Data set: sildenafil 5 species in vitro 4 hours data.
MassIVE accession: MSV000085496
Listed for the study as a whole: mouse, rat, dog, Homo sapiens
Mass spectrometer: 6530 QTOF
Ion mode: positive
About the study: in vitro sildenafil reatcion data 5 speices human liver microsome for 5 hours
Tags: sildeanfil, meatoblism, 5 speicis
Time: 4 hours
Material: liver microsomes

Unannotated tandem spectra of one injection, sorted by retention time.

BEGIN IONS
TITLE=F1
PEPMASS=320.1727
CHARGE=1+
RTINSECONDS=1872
100.048 999
100.960 209
100.992 62
101.049 270
103.000 36
105.066 205
112.996 336
113.043 58
119.081 393
125.066 817
129.910 72
132.885 46
135.022 37
137.881 204
184.900 572
202.912 241
207.118 87
216.022 58
239.872 54
242.052 304
242.894 52
244.875 202
248.168 46
255.113 37
260.804 44
267.156 44
267.934 36
END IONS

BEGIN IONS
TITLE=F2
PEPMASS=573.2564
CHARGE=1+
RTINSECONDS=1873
114.102 14
121.105 23
139.081 7
158.997 6
167.845 14
167.897 7
170.071 35
195.098 31
199.093 11
248.121 11
271.114 82
272.825 33
281.112 20
281.142 12
306.782 14
307.166 10
311.069 13
325.130 14
326.121 10
326.355 21
341.127 13
343.134 121
343.816 11
344.146 82
369.157 9
416.972 8
439.779 9
501.234 103
501.338 7
501.593 13
502.231 36
502.605 15
503.245 35
504.033 8
516.711 7
573.256 999
END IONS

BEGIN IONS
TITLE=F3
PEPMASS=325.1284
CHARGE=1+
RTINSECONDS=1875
101.057 268
105.074 123
109.072 153
116.952 398
127.875 105
134.971 999
135.035 72
135.059 62
147.024 143
165.964 62
166.093 255
182.160 61
194.873 220
202.914 807
202.957 184
203.087 62
204.893 400
208.928 212
211.111 103
219.273 72
222.020 83
223.890 215
284.843 61
300.343 72
END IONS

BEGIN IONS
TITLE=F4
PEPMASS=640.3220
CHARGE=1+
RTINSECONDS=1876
100.048 999
100.119 42
119.034 65
130.064 60
133.087 258
136.062 200
138.031 25
138.092 35
145.084 319
160.060 66
161.082 134
207.764 25
215.082 62
236.757 30
251.100 175
344.177 30
347.253 35
375.117 257
375.176 60
414.440 30
428.048 35
431.202 25
436.175 114
436.728 323
507.172 65
508.412 35
523.244 154
523.537 26
525.183 55
553.636 30
575.266 32
584.252 163
586.293 25
587.169 69
595.961 27
END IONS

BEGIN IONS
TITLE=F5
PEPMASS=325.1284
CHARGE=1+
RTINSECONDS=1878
105.065 617
121.101 227
147.970 77
148.896 68
149.184 68
172.864 68
184.930 234
198.811 88
202.907 999
204.887 751
211.952 66
214.898 83
220.915 725
221.014 135
222.059 226
224.042 73
235.104 66
239.895 66
243.794 89
248.157 68
252.763 58
267.973 59
269.981 80
END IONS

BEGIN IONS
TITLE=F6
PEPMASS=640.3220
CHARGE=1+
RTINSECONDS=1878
100.051 330
102.995 23
107.066 24
124.079 32
136.063 999
137.064 50
137.091 27
157.110 27
179.857 37
217.828 29
224.887 27
237.096 63
238.796 27
253.091 72
253.125 37
297.057 96
311.157 65
336.213 82
386.146 29
413.323 32
426.206 26
428.040 72
429.024 185
440.297 38
496.326 24
520.043 23
559.310 110
567.338 91
571.202 27
574.250 48
583.250 24
585.252 51
618.310 27
END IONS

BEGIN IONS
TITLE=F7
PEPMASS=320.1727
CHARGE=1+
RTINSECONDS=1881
100.044 999
101.053 332
101.081 81
110.093 109
112.887 34
123.073 44
125.061 294
132.084 250
133.995 68
136.881 184
137.104 57
149.095 660
160.893 38
165.062 56
167.099 192
172.072 107
174.888 215
193.110 118
194.884 113
202.902 157
220.937 69
235.965 50
249.024 32
249.807 318
256.887 133
259.301 33
318.302 50
END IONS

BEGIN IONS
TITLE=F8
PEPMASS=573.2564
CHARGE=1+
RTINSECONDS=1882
169.067 77
231.120 31
271.113 137
271.980 22
273.118 24
273.233 9
273.332 6
281.102 11
287.303 6
289.739 8
303.126 10
325.135 14
325.212 7
326.132 19
333.152 14
343.136 330
343.249 14
343.691 6
344.140 31
345.144 10
390.252 13
395.826 14
407.262 6
413.186 7
424.830 6
440.914 29
441.010 9
485.204 36
501.234 149
502.235 45
502.531 7
503.096 24
503.225 6
536.198 6
569.566 10
573.256 999
END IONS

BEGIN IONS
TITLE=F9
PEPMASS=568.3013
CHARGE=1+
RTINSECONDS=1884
100.010 57
100.049 999
101.057 254
102.100 19
102.121 14
103.007 13
115.038 24
117.053 50
127.079 19
130.837 19
143.071 76
143.113 14
151.036 42
207.826 33
211.073 82
264.087 19
295.185 86
304.354 11
321.261 11
324.859 14
325.102 19
332.235 27
332.278 18
405.069 12
439.262 29
445.240 27
462.086 22
END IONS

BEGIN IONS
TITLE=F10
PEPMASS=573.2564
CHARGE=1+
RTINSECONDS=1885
100.047 46
118.983 12
165.051 8
225.075 15
253.110 63
271.115 20
272.129 12
312.960 20
324.836 46
325.134 55
339.764 8
342.160 10
343.141 340
343.394 22
344.136 51
345.119 7
346.227 7
379.737 7
404.747 16
404.802 11
408.197 26
413.169 18
419.092 11
454.456 21
457.697 13
485.192 38
490.408 10
491.215 8
501.230 220
502.056 10
502.245 73
502.362 11
503.213 18
529.218 19
570.888 15
573.256 999
END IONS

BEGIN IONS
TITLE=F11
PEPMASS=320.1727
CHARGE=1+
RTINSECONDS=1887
100.048 999
108.964 296
108.985 130
112.117 36
116.019 36
125.061 584
128.943 116
141.026 211
144.921 99
148.841 112
162.142 186
162.203 42
172.939 56
214.090 141
220.912 155
270.903 43
274.307 37
278.722 36
282.158 38
294.182 340
END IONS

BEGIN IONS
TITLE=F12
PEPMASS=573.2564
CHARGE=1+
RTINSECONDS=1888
125.096 11
140.069 8
143.083 40
151.076 28
169.132 14
238.094 30
253.109 79
253.160 12
255.121 23
271.118 131
271.317 8
289.129 11
301.113 16
325.124 20
343.138 387
343.276 10
343.360 13
343.681 17
344.137 75
344.179 23
349.167 10
385.189 8
413.168 19
413.804 14
429.215 36
485.205 16
485.269 12
488.099 9
501.233 65
502.035 10
502.234 48
502.300 13
503.237 13
504.281 13
529.228 16
573.254 999
END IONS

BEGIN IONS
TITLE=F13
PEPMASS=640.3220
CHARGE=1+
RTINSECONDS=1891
100.048 999
105.063 59
113.054 66
136.062 457
136.135 25
137.064 45
137.085 21
139.083 25
141.051 26
188.081 176
209.130 121
267.106 147
273.976 26
289.151 194
311.077 100
329.189 21
337.143 81
341.168 45
349.123 49
401.882 30
418.213 25
445.080 127
453.256 46
463.911 44
472.204 53
472.249 44
516.212 58
573.280 38
583.236 107
583.308 71
585.277 160
603.986 26
619.278 25
END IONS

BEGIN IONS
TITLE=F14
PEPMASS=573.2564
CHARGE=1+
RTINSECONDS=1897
121.105 13
128.065 9
151.086 16
197.065 22
197.116 9
228.090 21
248.095 12
249.170 12
253.123 30
255.128 8
259.108 21
269.200 10
271.117 64
272.791 8
273.120 31
293.159 15
312.125 10
325.128 26
340.799 10
343.138 304
344.138 32
348.207 7
384.129 10
385.175 31
385.223 19
447.122 23
485.206 47
485.288 12
486.219 15
486.287 9
501.227 181
502.160 7
502.237 62
529.243 14
567.874 17
573.256 999
END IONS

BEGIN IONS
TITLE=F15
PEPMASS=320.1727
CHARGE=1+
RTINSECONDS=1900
100.049 999
100.088 83
100.134 56
101.054 49
101.133 66
125.060 265
131.084 128
144.918 166
146.057 28
146.123 28
147.037 125
147.088 33
156.954 154
159.896 79
162.092 164
164.108 191
169.090 441
170.927 76
170.987 33
177.881 28
195.846 46
202.906 83
221.091 218
256.824 77
283.213 38
END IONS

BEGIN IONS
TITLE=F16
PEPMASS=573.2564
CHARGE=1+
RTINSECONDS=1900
100.044 46
100.073 12
192.062 56
239.103 19
239.134 8
260.147 30
271.125 14
275.046 9
289.330 17
311.063 45
325.121 12
343.145 247
343.402 8
343.946 22
344.137 74
345.166 9
345.390 18
346.145 12
346.388 11
379.868 16
413.187 18
414.406 11
426.192 62
485.225 25
501.238 245
501.664 18
502.240 76
502.339 11
502.416 13
503.246 33
570.987 13
573.255 999
END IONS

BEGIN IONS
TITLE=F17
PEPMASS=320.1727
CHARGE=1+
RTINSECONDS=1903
100.049 999
101.051 358
107.105 97
108.033 44
110.908 94
110.968 181
120.964 109
121.004 51
122.076 79
129.980 122
143.129 36
146.816 36
150.910 135
150.958 36
156.896 463
156.937 131
160.903 257
171.071 158
190.938 50
201.930 243
202.912 52
212.028 38
218.135 193
236.027 36
239.095 586
239.288 39
257.084 66
269.023 36
274.230 37
309.766 39
END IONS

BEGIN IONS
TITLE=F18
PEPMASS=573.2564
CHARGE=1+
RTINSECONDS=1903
123.085 30
133.088 6
144.070 22
147.846 19
237.109 12
253.099 35
271.110 57
275.283 18
301.107 16
301.145 8
313.120 19
341.688 7
343.139 230
343.229 13
343.754 10
343.901 12
344.124 31
344.846 12
345.128 13
369.101 42
379.177 6
457.209 31
458.203 16
485.210 42
485.257 19
486.206 34
498.401 7
501.236 184
502.792 13
544.621 7
559.098 11
573.254 999
END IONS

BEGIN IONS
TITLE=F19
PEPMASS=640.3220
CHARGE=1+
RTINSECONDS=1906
100.050 281
100.083 70
100.113 22
101.058 57
108.106 18
129.096 41
136.063 999
146.812 63
167.034 65
219.114 19
233.961 51
234.877 111
243.082 158
247.824 18
265.086 87
279.822 25
312.255 18
369.116 18
378.017 29
384.998 29
401.789 18
428.038 61
435.534 53
440.271 18
451.707 32
481.193 68
481.282 30
512.213 36
525.278 21
566.376 72
573.256 65
585.247 145
585.314 32
603.362 36
624.496 20
636.141 23
END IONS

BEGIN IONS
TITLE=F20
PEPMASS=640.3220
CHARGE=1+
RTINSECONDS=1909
100.051 928
133.088 107
136.063 999
137.061 455
137.105 93
138.064 52
141.057 361
163.075 227
179.059 195
196.978 64
197.072 37
219.003 27
220.097 159
232.963 28
266.035 36
332.039 32
356.915 28
372.145 31
377.150 42
414.204 99
430.121 31
434.934 186
469.199 31
536.688 31
546.762 93
573.274 46
574.062 31
585.257 57
598.308 63
600.825 52
624.245 128
630.483 31
637.047 45
END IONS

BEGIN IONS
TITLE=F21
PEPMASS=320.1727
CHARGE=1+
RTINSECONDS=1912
100.047 999
101.020 37
125.018 128
125.062 273
128.941 340
129.079 26
147.095 41
153.941 26
156.079 26
156.891 234
184.895 274
184.967 46
185.070 26
188.928 108
192.954 26
226.848 31
252.955 71
262.220 26
263.826 26
268.796 26
269.191 26
271.214 37
END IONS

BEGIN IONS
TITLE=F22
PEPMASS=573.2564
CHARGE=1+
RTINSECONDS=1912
112.053 8
124.044 33
145.064 21
181.049 10
191.067 17
198.056 13
223.151 39
269.981 21
270.774 17
270.812 11
271.116 52
272.125 20
280.158 9
289.125 11
297.124 16
311.162 14
325.123 8
326.967 17
341.166 19
342.925 11
343.139 430
343.350 9
344.144 31
345.137 7
350.854 23
413.198 16
414.190 13
429.192 16
486.184 12
486.320 15
501.232 118
502.507 11
503.238 33
503.969 10
504.264 26
573.256 999
END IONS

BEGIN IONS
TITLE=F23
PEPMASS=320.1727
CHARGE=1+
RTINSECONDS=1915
100.051 999
100.119 64
100.884 179
109.024 443
125.056 147
154.089 134
162.201 352
163.883 72
165.111 200
180.971 280
187.852 52
199.829 74
206.821 491
219.078 62
219.808 64
241.867 62
256.825 269
270.325 53
277.124 66
294.323 55
307.179 55
313.125 53
END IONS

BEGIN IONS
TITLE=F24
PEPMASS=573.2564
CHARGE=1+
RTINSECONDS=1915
121.101 26
177.081 35
230.180 8
245.107 7
248.132 9
253.098 27
263.166 11
271.117 16
273.124 12
277.816 12
277.875 7
279.819 13
301.114 11
310.102 10
325.109 32
327.129 22
343.135 359
343.265 8
343.339 7
343.702 5
344.142 37
344.413 5
347.147 11
360.809 9
375.121 11
485.202 26
501.231 161
501.341 6
502.244 53
573.252 999
END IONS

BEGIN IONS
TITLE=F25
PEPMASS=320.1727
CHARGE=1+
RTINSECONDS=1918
100.006 193
100.046 999
100.112 61
105.068 114
105.098 127
117.070 195
125.060 564
125.154 44
126.161 70
140.059 240
148.039 43
160.913 266
163.079 85
178.218 68
181.843 60
202.904 485
203.169 51
204.975 77
220.921 280
247.780 45
272.339 55
287.884 60
312.857 47
END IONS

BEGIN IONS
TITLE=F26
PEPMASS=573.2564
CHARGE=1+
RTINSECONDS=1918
133.088 35
137.056 82
195.095 15
245.118 26
253.108 44
253.157 28
254.103 23
271.111 86
289.120 14
295.170 14
313.014 12
325.132 18
339.857 12
343.138 157
343.182 55
343.784 17
344.147 32
344.359 15
362.177 28
413.160 14
429.188 23
441.137 26
441.191 11
451.086 14
457.208 14
470.759 28
498.848 18
500.954 32
501.246 89
502.231 34
502.978 27
529.646 22
529.708 13
568.515 11
571.702 17
573.256 999
END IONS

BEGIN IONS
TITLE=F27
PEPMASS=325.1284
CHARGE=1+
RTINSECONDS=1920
105.069 79
107.079 101
120.911 72
140.907 477
148.012 100
163.106 247
166.962 999
167.016 93
167.939 89
170.091 289
175.129 57
176.893 101
180.189 59
193.766 78
202.992 290
216.805 57
220.939 78
237.299 94
248.004 67
264.890 68
271.085 106
271.184 58
322.298 67
END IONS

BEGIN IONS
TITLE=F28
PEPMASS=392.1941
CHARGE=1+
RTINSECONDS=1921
100.048 999
100.118 61
101.050 147
127.100 26
130.068 198
133.007 30
136.062 221
144.868 32
194.853 25
200.909 73
201.063 50
217.089 153
266.086 73
269.858 25
288.074 27
288.803 196
292.087 40
318.090 138
381.856 31
384.998 25
386.740 26
END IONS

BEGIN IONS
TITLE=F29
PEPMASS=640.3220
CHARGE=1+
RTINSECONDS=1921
100.049 773
112.076 156
125.121 132
135.095 31
136.062 999
154.087 82
158.181 26
215.014 100
227.080 45
227.172 28
249.223 31
260.096 142
293.037 31
295.154 162
303.091 144
320.950 71
337.195 32
354.250 109
355.158 166
377.755 27
428.042 98
475.382 30
486.229 56
498.765 55
512.271 165
529.511 25
543.729 26
544.768 25
551.105 81
573.267 40
588.267 55
602.990 30
608.544 27
612.766 58
614.287 75
618.524 65
END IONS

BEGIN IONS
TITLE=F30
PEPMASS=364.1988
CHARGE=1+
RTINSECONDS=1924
100.050 999
100.095 80
100.995 48
105.070 224
119.089 98
120.110 91
125.869 48
140.175 45
155.860 170
160.956 250
181.009 274
190.987 40
201.030 239
208.108 41
233.830 130
246.017 50
246.058 381
264.151 144
273.282 40
313.267 40
328.815 40
339.341 56
END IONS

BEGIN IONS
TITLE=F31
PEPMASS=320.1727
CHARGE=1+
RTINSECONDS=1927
100.047 999
101.061 545
122.948 50
123.950 44
125.057 138
129.027 277
129.053 155
131.087 509
131.170 55
148.913 57
171.066 514
171.111 54
193.902 45
196.866 306
227.064 45
237.985 46
240.019 55
256.818 153
307.126 125
END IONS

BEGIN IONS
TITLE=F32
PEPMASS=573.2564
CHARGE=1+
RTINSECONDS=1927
120.076 23
160.083 35
253.111 21
271.110 16
281.133 12
289.134 35
295.161 21
323.204 13
326.906 5
335.346 5
343.142 320
343.264 12
344.023 5
344.124 32
345.145 18
363.876 10
379.167 26
396.236 17
404.205 24
437.180 13
457.205 29
473.246 6
485.191 12
501.238 133
502.239 37
502.352 23
503.070 16
503.224 10
518.328 20
558.644 5
567.167 6
573.258 999
END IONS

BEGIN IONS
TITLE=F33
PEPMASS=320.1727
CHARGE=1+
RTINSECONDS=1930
100.047 999
100.106 38
100.915 28
111.044 216
125.061 549
125.134 69
136.931 44
145.902 52
148.985 37
159.930 25
160.902 46
176.879 25
176.993 195
179.090 24
198.931 386
202.909 61
205.108 33
271.212 25
271.736 132
274.843 43
282.895 28
285.327 24
303.795 24
END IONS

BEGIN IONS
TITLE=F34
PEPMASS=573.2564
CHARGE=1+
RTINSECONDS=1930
129.069 9
132.059 61
181.055 10
253.116 7
255.094 6
271.115 51
291.123 19
291.236 6
325.130 36
343.137 297
343.308 8
343.656 6
344.145 41
345.149 26
385.192 41
385.252 12
414.196 36
429.198 10
438.242 7
463.205 9
501.232 110
501.845 16
502.237 19
503.086 10
510.519 6
516.496 10
556.464 6
567.292 25
569.315 9
570.481 10
573.251 999
END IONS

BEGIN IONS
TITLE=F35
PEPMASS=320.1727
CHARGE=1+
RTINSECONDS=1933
100.050 999
100.140 40
123.074 275
124.978 16
140.039 38
146.809 19
165.917 64
172.079 16
181.892 29
182.872 13
200.931 16
202.867 13
202.905 106
215.121 13
218.215 16
221.099 22
231.047 16
259.214 65
264.187 20
304.005 16
END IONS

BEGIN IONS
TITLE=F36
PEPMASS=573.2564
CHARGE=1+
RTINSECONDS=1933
109.062 11
113.056 43
125.057 16
165.058 44
167.068 48
175.073 19
226.921 20
235.218 17
247.922 74
253.108 37
261.127 19
271.116 23
291.111 12
325.132 24
341.678 18
342.171 17
343.141 378
343.276 8
343.355 13
344.149 71
344.921 14
345.137 37
385.163 14
423.253 22
428.306 23
443.206 19
475.245 18
485.222 21
486.199 47
501.236 121
502.256 106
503.238 37
504.316 9
517.188 9
557.228 14
573.258 999
END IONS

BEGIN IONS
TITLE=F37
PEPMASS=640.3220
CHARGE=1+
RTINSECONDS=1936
100.046 310
100.095 46
108.023 45
119.015 39
123.148 38
136.062 999
141.149 38
142.001 37
155.959 38
184.797 45
193.081 104
216.877 198
217.086 113
217.116 75
284.274 37
289.150 156
321.133 141
332.218 38
342.112 487
343.143 184
344.094 217
369.196 58
386.155 38
388.651 56
401.675 45
411.068 74
428.034 720
428.288 47
472.180 275
472.417 61
492.406 38
495.337 72
508.000 45
560.594 89
567.435 40
583.246 121
END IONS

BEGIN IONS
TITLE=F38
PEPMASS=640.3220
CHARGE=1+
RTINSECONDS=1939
100.049 999
113.059 445
117.052 178
120.086 38
122.921 49
136.062 263
137.068 84
151.028 43
163.986 140
179.119 39
179.997 168
204.085 38
271.106 83
271.186 38
305.128 190
305.195 44
329.309 46
364.193 237
365.406 34
377.665 34
405.204 204
428.045 161
430.027 38
442.028 60
458.835 90
462.121 38
465.733 38
493.592 58
517.875 39
535.429 38
539.276 38
563.379 135
573.492 65
588.696 60
607.751 44
625.339 100
END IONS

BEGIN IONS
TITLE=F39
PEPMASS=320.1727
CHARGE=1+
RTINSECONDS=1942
100.047 999
100.105 97
100.933 51
113.059 571
117.868 91
130.005 492
163.181 234
163.974 111
201.191 49
201.921 158
201.959 83
209.010 190
212.861 332
234.797 49
266.175 49
END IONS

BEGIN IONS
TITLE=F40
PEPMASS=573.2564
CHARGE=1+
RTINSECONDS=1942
113.061 14
123.055 10
146.086 23
221.113 37
238.101 21
255.120 15
267.203 8
271.123 24
279.137 29
290.143 8
304.903 7
315.087 11
316.063 37
316.140 19
343.143 216
344.037 10
344.135 16
346.152 16
388.215 10
398.141 8
421.273 8
454.364 5
458.262 8
459.789 8
460.512 5
485.206 102
501.229 114
502.238 11
505.800 13
515.170 14
529.241 46
534.141 8
573.256 999
END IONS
